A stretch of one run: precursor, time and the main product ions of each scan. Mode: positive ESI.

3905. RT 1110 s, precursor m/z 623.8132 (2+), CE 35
195.128 47
379.143 14
411.253 54
412.367 23
461.178 16
484.102 16
504.214 15
537.578 13
590.984 24
605.450 100

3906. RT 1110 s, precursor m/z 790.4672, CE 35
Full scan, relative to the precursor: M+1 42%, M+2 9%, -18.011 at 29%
754.443 6
772.388 100

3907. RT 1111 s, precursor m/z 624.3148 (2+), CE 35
189.145 8
412.189 8
413.228 4
443.997 4
477.891 6
558.838 4
606.379 100
607.386 11
739.950 5
1210.498 8

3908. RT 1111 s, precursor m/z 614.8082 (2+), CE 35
382.235 8
428.040 12
448.412 41
449.283 100
452.596 9
462.355 11
474.349 10
572.150 7
577.093 10
596.380 94

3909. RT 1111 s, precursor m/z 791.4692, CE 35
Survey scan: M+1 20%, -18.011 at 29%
634.155 3
671.258 4
755.581 10
762.689 5
772.475 33
773.416 100

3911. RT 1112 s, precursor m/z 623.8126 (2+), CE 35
189.175 38
375.830 21
411.280 92
412.157 46
461.085 26
462.178 29
494.394 21
591.405 21
605.171 85
606.254 100

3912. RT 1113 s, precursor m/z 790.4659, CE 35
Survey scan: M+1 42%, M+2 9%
754.374 4
772.340 100

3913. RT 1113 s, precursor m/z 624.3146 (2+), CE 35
462.113 3
606.365 100
607.353 6

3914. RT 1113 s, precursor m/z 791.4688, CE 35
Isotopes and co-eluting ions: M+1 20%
575.672 3
628.765 3
739.396 2
755.454 9
772.800 14
773.495 100

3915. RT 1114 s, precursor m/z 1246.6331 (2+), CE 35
592.535 3
610.416 9
754.459 2
772.319 5
1210.505 73
1226.474 2
1228.373 100

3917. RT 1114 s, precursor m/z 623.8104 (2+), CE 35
411.199 55
436.112 20
461.151 21
462.065 20
495.301 21
519.521 28
562.893 20
605.136 47
606.299 100
613.506 20

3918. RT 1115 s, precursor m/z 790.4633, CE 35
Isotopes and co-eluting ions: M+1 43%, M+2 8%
754.371 10
772.343 100

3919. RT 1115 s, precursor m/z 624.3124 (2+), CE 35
413.348 4
414.386 3
462.174 9
495.237 4
570.254 3
606.360 100
607.256 8

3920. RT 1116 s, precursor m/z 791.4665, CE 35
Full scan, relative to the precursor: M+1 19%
311.999 2
482.203 3
509.264 3
660.520 3
661.407 3
755.514 14
773.499 100

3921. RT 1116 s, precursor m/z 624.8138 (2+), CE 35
189.278 6
381.201 16
395.310 15
412.415 10
413.239 55
415.313 5
593.401 10
606.343 100
607.274 99
608.159 9

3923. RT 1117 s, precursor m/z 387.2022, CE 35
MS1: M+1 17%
161.132 3
189.080 4
207.165 59
225.181 59
326.058 2
333.265 15
351.171 59
369.091 100
369.743 3
378.039 4

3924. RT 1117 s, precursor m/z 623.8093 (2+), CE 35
189.014 39
255.958 31
411.290 100
414.055 30
443.174 26
477.225 29
504.230 29
604.866 43
605.810 91
606.436 78

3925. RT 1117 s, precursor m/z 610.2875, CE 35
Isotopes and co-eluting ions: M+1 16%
195.025 14
366.227 13
369.223 9
397.197 44
398.236 98
437.192 10
448.241 45
449.229 100
578.176 37
592.330 15

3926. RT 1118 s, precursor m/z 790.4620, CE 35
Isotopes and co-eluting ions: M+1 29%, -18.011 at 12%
464.197 3
754.365 4
772.358 100

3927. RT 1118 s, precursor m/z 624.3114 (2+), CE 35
189.141 6
376.129 10
412.241 7
413.254 12
436.286 5
477.120 7
495.106 5
588.245 5
606.241 100
607.304 15

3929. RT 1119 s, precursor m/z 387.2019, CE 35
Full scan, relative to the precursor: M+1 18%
149.132 8
161.199 4
163.083 7
165.180 5
189.217 13
207.125 100
225.116 52
333.298 6
351.121 16
369.287 39

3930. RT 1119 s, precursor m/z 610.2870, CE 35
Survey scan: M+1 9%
195.158 15
366.237 14
369.176 9
397.251 50
398.243 100
437.303 12
448.254 55
449.238 87
578.216 37
592.393 12

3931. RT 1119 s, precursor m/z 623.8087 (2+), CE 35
189.178 16
255.913 30
376.236 62
411.268 61
436.115 19
461.140 22
537.935 15
604.601 16
605.280 27
606.360 100

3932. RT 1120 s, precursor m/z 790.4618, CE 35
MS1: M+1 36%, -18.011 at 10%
754.451 5
772.300 100

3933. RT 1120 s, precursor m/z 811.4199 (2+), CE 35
666.238 9
680.234 56
680.987 15
722.982 14
736.765 100
737.482 32
788.546 24
794.019 8
1164.537 9
1165.521 20

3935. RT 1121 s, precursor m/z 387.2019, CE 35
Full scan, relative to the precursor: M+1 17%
149.118 7
161.193 9
165.119 5
189.139 11
207.170 100
224.986 49
332.901 7
351.390 11
368.821 52
369.697 5

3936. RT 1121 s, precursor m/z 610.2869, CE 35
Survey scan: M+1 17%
195.157 14
366.282 12
369.289 10
397.251 42
398.283 97
437.336 14
448.259 44
449.236 100
578.408 32
592.315 12

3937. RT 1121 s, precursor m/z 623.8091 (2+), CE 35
189.181 4
256.004 8
376.225 10
411.313 20
412.378 7
436.158 5
562.942 6
591.337 5
605.172 10
606.394 100

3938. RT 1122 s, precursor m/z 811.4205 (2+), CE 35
666.187 14
680.210 53
680.980 15
722.823 12
736.769 100
737.473 30
788.509 21
793.649 9
1164.531 8
1165.487 19

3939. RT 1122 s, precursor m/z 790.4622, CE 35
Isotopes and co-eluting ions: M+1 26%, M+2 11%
754.478 3
772.334 100

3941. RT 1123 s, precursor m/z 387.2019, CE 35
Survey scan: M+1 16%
163.068 6
189.210 18
207.098 100
224.923 44
309.021 11
310.017 6
343.144 7
368.331 22
369.272 51
378.397 11

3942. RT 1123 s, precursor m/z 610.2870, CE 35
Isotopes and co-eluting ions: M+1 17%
195.167 15
366.271 13
369.172 9
397.245 40
398.271 100
437.237 12
448.231 49
449.202 92
578.304 29
592.394 30

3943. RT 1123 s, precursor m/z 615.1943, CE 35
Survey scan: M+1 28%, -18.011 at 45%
435.123 3
447.170 3
477.126 26
495.103 14
501.051 6
531.089 5
543.099 14
561.042 11
579.038 100
596.991 93

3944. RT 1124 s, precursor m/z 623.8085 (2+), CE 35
605.091 2
606.340 100

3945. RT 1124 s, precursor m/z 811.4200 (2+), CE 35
666.230 14
680.180 48
680.933 21
722.753 16
736.760 100
737.475 35
788.527 27
793.567 12
1164.487 10
1165.522 18

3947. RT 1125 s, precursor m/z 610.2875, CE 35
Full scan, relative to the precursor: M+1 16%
195.060 14
366.228 11
369.309 11
397.258 49
398.232 100
448.214 51
449.198 95
577.776 11
578.423 26
592.399 99

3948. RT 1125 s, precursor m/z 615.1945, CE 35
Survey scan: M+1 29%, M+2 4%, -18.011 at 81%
447.144 3
459.090 3
477.128 29
494.934 14
501.161 7
531.018 5
543.113 13
561.094 13
579.046 98
596.992 100

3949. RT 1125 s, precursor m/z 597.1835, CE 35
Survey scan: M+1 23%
297.239 5
308.065 6
315.068 14
339.158 12
369.045 7
381.180 12
398.988 15
417.074 60
434.924 100
579.268 5

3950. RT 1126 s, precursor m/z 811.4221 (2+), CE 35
666.240 13
680.236 44
681.013 12
722.786 9
736.959 100
788.312 13
793.594 8
1066.525 6
1164.523 6
1165.547 13

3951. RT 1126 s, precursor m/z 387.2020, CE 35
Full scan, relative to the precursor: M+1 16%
207.041 64
225.138 27
308.943 17
321.836 12
342.702 27
355.219 20
358.809 14
366.447 19
368.948 100
369.968 15

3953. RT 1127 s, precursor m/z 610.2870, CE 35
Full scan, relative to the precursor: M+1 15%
195.081 9
366.188 6
369.271 5
397.240 25
398.242 47
437.326 6
448.255 30
449.266 50
578.276 16
592.359 100

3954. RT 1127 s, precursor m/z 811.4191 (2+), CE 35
666.386 12
679.987 22
680.590 42
723.012 15
736.755 100
737.491 33
788.333 16
793.826 12
1165.492 21
1222.516 8

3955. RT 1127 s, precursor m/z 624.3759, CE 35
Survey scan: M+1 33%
606.369 100

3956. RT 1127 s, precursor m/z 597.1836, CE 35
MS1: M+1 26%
308.116 4
315.085 11
339.135 10
369.039 4
381.120 13
399.214 11
417.018 57
434.458 7
435.085 100
459.002 4

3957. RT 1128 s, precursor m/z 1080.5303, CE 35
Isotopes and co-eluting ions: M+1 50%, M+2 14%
426.371 7
444.368 69
462.210 10
606.331 34
624.444 8
768.335 9
900.362 7
930.407 32
948.390 9
1062.423 100

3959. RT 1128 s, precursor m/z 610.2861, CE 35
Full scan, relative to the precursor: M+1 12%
195.150 9
366.271 9
369.344 8
397.265 37
398.262 61
437.257 10
448.262 33
449.229 68
578.300 25
592.380 100

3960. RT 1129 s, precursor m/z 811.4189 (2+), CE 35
666.228 10
680.227 57
680.971 15
723.065 16
728.111 9
736.768 100
737.460 37
788.488 24
1066.482 9
1165.567 20

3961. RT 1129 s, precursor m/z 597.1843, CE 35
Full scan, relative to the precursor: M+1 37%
308.261 5
309.208 6
315.151 13
339.098 9
369.086 6
381.036 9
399.186 10
417.043 57
434.999 100
578.942 4

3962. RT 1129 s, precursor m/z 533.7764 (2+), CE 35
353.199 22
370.986 19
371.944 21
404.110 21
484.462 22
497.183 22
498.104 35
515.235 100
516.331 40
626.479 24

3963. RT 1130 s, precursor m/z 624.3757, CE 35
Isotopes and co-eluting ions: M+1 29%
606.341 100

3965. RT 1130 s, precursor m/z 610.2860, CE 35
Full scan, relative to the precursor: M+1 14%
195.194 14
236.219 9
366.115 9
397.257 46
398.276 100
437.246 12
448.255 50
449.246 94
578.167 43
592.349 45

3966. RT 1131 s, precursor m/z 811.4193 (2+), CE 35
666.191 10
680.260 49
680.963 15
722.889 12
736.418 23
737.045 100
788.283 17
788.985 10
1164.602 8
1165.532 16

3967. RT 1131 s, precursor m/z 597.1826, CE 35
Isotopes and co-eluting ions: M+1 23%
308.151 16
309.127 18
315.086 11
339.164 10
369.043 6
381.098 13
399.064 9
417.078 58
434.492 15
435.112 100

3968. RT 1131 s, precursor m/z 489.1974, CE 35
309.046 33
327.177 68
338.923 29
386.956 23
398.486 23
426.271 25
435.710 26
437.856 28
443.228 25
471.130 100

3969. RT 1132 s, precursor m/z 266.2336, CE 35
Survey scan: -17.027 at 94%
166.054 10
174.086 11
195.132 5
202.080 51
222.232 5
230.126 9
238.028 100
248.229 13
249.216 21
250.796 5

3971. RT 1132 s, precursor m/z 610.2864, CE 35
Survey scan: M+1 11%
195.070 15
366.254 14
397.189 50
398.233 100
436.186 8
437.232 17
448.194 56
449.277 97
578.375 38
592.357 18

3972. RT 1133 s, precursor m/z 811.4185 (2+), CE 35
666.553 12
680.221 51
680.924 20
723.070 21
736.744 100
737.498 39
788.541 23
793.850 14
1165.475 22
1222.539 10

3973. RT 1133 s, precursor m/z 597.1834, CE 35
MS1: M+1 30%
179.164 5
308.113 31
309.141 28
315.113 13
339.201 6
381.137 9
399.134 13
417.153 46
434.981 100
579.172 6

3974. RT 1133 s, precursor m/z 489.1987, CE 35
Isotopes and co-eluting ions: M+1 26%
358.158 31
369.012 25
407.369 32
408.069 56
408.785 37
411.167 26
423.112 59
429.051 67
471.169 100
480.205 53

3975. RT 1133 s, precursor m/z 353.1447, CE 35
129.020 7
279.277 11
288.084 7
307.075 17
308.050 94
316.724 8
320.347 12
325.359 9
326.797 7
335.093 100

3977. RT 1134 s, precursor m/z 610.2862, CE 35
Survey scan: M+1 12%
195.044 17
366.259 13
369.284 10
397.242 55
398.239 98
437.270 13
448.211 57
449.236 100
578.287 36
592.376 11

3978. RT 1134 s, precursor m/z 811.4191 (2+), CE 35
666.226 16
679.817 12
680.450 60
722.968 20
736.750 100
737.465 30
788.329 17
794.009 10
1164.586 9
1165.503 20

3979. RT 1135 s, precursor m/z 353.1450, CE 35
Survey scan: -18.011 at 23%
262.889 8
265.291 7
292.804 11
295.306 7
299.082 11
308.043 100
308.883 7
321.236 25
335.251 83
343.739 20

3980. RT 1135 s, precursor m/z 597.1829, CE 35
179.123 12
273.228 10
308.099 52
309.135 51
339.115 9
399.092 8
417.041 68
434.419 16
435.047 100
578.987 15

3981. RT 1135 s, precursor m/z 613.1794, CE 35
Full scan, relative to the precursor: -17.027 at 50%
288.976 65
398.222 22
399.237 37
400.234 27
433.398 14
448.147 100
450.164 35
451.116 69
580.192 19
594.348 21

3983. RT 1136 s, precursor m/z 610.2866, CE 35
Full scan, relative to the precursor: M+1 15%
195.056 13
366.291 12
369.279 10
397.175 45
398.195 100
437.208 13
448.187 50
449.191 98
578.287 33
592.368 11

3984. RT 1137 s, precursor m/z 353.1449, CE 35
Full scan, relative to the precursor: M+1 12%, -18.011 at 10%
191.178 21
245.191 6
262.901 10
293.157 6
299.018 7
307.334 13
308.105 65
309.236 15
335.275 100
336.259 14

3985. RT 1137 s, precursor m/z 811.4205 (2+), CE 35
666.245 13
680.195 44
680.945 23
723.054 17
728.134 8
736.776 100
737.474 40
788.383 17
1165.441 19
1222.560 10

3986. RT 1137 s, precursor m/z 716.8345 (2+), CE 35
228.004 43
392.963 16
457.255 42
522.064 20
541.362 28
551.882 22
553.986 100
617.708 20
698.398 36
699.208 29

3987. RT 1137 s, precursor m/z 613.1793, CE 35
270.315 12
289.152 41
399.339 15
400.230 17
448.231 100
449.731 21
451.316 32
548.934 12
594.353 24
595.294 14

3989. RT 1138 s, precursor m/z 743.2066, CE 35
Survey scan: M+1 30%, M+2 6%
303.165 100
435.081 9
447.104 5
464.956 11
579.097 6
580.956 6
593.370 4
596.993 9
610.868 19
725.250 5

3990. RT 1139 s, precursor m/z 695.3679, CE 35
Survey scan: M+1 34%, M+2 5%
221.208 8
222.144 74
236.137 7
293.179 100
457.257 28
474.260 50
513.338 16
531.258 45
677.420 16
678.433 43

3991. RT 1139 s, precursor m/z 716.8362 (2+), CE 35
387.943 54
536.130 65
541.007 71
553.953 90
617.949 50
626.660 62
665.165 90
698.067 100
977.779 95
1083.647 54

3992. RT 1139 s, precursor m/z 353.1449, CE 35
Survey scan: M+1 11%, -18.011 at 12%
191.137 22
200.231 15
265.264 12
279.311 50
292.855 29
295.139 13
308.120 49
309.185 18
310.150 14
335.306 100

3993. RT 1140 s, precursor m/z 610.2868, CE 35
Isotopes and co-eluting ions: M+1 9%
195.064 15
366.242 11
369.213 10
397.222 40
398.262 100
437.235 11
448.171 49
449.225 90
578.241 33
592.339 12

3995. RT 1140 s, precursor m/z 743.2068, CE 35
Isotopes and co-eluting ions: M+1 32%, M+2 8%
303.047 100
345.227 5
435.115 14
449.073 8
465.116 21
579.195 7
580.991 5
596.994 17
610.947 20
725.054 5

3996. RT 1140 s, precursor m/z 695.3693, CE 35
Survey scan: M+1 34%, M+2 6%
222.273 70
236.247 5
293.190 100
457.258 34
474.268 45
513.376 15
531.318 52
677.518 23
678.367 45

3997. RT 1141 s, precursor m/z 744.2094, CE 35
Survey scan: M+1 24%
303.141 100
304.149 71
436.005 16
465.148 22
466.125 19
596.985 17
598.144 15
610.992 13
611.985 30
677.655 36

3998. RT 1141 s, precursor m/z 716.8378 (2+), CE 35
314.184 11
537.034 19
553.557 37
578.117 13
605.471 14
610.246 23
673.606 11
698.349 100
771.901 12
937.085 20

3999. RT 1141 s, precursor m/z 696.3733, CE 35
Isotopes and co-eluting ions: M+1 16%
222.084 100
223.130 43
293.184 87
294.156 74
458.367 36
474.235 29
475.303 56
532.427 62
678.349 29
679.342 67

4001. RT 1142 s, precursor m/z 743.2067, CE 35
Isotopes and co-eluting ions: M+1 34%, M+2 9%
303.091 100
345.207 4
435.086 11
448.945 6
465.025 13
579.225 3
580.919 3
593.129 2
597.022 11
610.995 19

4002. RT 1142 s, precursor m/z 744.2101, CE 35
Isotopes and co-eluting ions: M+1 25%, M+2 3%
303.136 100
345.201 6
435.084 14
448.938 7
465.075 19
477.056 5
580.975 5
596.947 24
610.951 25
724.948 7

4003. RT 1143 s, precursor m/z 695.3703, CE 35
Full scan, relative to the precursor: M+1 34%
221.242 10
222.250 83
236.197 6
293.244 100
457.310 32
474.381 45
513.420 13
531.306 43
677.506 18
678.455 38

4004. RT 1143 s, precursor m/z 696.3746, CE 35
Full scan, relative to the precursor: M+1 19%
222.126 88
223.144 40
293.231 100
294.229 68
458.277 26
474.244 27
475.229 57
532.304 58
678.406 32
679.355 65

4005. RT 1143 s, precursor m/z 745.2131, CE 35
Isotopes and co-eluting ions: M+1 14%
291.138 38
303.206 50
304.334 31
305.238 100
347.277 88
436.233 49
466.828 31
534.777 66
565.228 45
727.117 54

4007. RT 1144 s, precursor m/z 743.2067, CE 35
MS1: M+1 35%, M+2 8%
303.185 100
345.255 5
435.084 10
449.081 5
465.053 19
489.110 6
491.159 5
597.038 14
611.064 19
623.044 5

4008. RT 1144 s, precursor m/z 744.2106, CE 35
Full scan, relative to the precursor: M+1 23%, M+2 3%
303.169 100
345.016 5
434.955 16
449.069 6
465.117 19
477.113 5
579.073 8
597.020 31
610.880 30
725.030 6

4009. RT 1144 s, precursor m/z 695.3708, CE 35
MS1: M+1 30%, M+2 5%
221.260 7
222.150 84
236.106 5
293.202 100
457.304 36
474.308 56
513.329 15
531.307 47
677.385 18
678.328 43

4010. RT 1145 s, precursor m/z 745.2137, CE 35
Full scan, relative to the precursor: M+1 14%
303.186 100
304.043 18
305.172 52
437.161 14
580.338 18
581.368 18
598.367 17
607.102 15
613.070 15
665.844 20

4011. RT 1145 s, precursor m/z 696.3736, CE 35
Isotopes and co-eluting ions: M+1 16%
222.139 88
223.109 46
293.253 100
294.325 78
474.337 29
475.341 54
531.308 31
532.359 61
678.478 43
679.362 74

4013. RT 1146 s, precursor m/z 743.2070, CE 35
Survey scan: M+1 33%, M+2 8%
303.071 100
435.063 16
447.128 2
448.958 9
464.984 19
477.176 5
580.874 5
596.975 17
611.045 21
725.121 3

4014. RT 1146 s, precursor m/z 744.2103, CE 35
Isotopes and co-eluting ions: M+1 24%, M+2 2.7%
303.061 90
304.172 100
436.011 11
449.656 11
464.868 19
466.088 13
596.795 18
598.008 18
611.983 35
677.635 14

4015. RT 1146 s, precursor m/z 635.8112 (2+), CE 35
221.118 19
395.386 16
397.249 33
473.422 71
474.289 25
575.384 55
603.071 16
617.337 100
618.307 15
743.981 17

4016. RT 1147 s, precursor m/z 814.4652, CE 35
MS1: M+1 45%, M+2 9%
412.336 5
430.388 11
574.414 14
592.431 9
605.269 4
616.471 6
634.417 100
652.303 4
753.460 9
754.418 77

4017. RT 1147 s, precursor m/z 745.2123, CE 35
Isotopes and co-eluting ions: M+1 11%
303.116 65
304.162 49
304.982 81
516.703 52
582.983 62
597.865 60
598.911 54
678.653 74
705.783 79
726.981 100

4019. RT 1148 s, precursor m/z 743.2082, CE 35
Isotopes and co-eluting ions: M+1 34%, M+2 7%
303.126 100
345.109 4
435.185 8
448.929 5
465.072 11
578.985 5
580.818 5
596.940 16
611.005 16
725.141 3

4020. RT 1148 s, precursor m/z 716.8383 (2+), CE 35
554.915 80
618.199 62
641.413 46
673.193 63
685.726 41
698.355 100
699.468 61
976.386 55
1051.833 48
1286.905 37

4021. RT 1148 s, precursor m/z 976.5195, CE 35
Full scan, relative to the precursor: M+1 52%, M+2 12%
545.343 4
574.344 10
592.485 18
634.333 4
652.456 5
754.508 11
814.445 3
916.385 100
958.437 2

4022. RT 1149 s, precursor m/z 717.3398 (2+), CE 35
521.220 53
541.321 100
555.137 51
556.488 42
657.366 54
685.313 41
699.183 71
802.057 42
939.030 43
1299.707 49

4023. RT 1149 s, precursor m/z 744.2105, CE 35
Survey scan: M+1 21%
303.192 19
304.176 21
360.983 15
515.759 30
596.804 54
598.020 13
662.620 47
663.331 22
677.799 100
713.855 19

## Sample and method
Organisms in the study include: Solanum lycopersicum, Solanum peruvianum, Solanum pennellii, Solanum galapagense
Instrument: LTQ-FT (Thermo Fisher Scientific)
This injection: cultivar: Micro-Tom; tissue: fruit; organism: Solanum lycopersicum
Title: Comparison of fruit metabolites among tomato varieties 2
